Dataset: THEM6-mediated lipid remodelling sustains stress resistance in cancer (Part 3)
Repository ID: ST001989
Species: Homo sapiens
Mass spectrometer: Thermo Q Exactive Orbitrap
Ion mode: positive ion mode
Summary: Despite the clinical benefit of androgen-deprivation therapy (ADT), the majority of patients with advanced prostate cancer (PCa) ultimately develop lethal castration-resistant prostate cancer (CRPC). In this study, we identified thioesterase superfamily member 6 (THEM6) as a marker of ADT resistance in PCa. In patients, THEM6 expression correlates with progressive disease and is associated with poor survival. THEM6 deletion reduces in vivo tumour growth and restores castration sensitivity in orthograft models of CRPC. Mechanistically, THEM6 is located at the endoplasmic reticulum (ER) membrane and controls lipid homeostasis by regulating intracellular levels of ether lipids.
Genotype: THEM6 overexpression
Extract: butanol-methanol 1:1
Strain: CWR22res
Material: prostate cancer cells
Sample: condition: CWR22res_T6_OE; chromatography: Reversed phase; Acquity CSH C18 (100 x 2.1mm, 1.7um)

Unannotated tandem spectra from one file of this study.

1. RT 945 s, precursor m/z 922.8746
649.6088 | 100; 401.3646 | 50; 677.6435 | 50; 777.7350 | 49; 522.8400 | 45; 101.0774 | 45; 777.8823 | 43; 545.7958 | 42; 271.2441 | 41; 179.0670 | 38

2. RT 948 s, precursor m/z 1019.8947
1019.8934 | 100; 775.9856 | 13; 583.0165 | 12; 209.1460 | 11; 335.3179 | 11

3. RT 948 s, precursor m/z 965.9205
691.6451 | 100; 692.6476 | 98; 665.6354 | 94; 664.6179 | 85; 661.4324 | 71; 252.8997 | 69; 546.7299 | 66; 579.5229 | 66; 739.1243 | 64; 749.4094 | 60

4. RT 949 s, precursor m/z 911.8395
800.6882 | 100; 395.4852 | 91; 375.0639 | 82; 298.0347 | 82; 285.8232 | 81; 349.9610 | 80; 103.9966 | 79; 186.1186 | 66

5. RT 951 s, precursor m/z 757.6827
757.6783 | 100; 389.3373 | 45; 421.1364 | 25; 751.5107 | 24; 388.8343 | 24; 183.8604 | 24; 719.4934 | 23; 180.7932 | 22; 143.9744 | 21; 118.8391 | 19

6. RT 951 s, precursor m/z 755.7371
370.3525 | 100; 371.3568 | 73; 372.3601 | 32; 608.4382 | 21; 108.9526 | 20; 459.0014 | 18; 192.9202 | 16; 184.9996 | 16; 87.0508 | 15

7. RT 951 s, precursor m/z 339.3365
339.3353 | 100; 142.9476 | 76; 84.0806 | 17; 231.1255 | 7; 121.0104 | 6; 149.0998 | 6; 107.9776 | 5

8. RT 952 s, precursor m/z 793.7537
59.0605 | 100; 424.8304 | 23; 168.3183 | 21; 84.1300 | 17; 123.2942 | 17; 239.5759 | 17; 65.2779 | 16; 59.0231 | 14; 79.4998 | 14

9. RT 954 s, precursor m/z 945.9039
724.5342 | 100; 731.3220 | 87; 254.0440 | 86; 574.9096 | 81; 563.8679 | 79; 274.1581 | 79; 519.8423 | 78; 639.3973 | 78

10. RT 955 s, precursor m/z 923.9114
649.6336 | 100; 650.6324 | 75; 648.6302 | 45; 675.9307 | 29; 838.2561 | 27; 105.8665 | 23; 205.1727 | 22; 154.1402 | 20

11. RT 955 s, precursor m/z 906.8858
95.0282 | 100; 415.2615 | 96; 350.1454 | 93; 117.9944 | 85

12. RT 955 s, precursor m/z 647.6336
647.6271 | 100; 312.1565 | 74; 207.8178 | 68; 100.0915 | 54
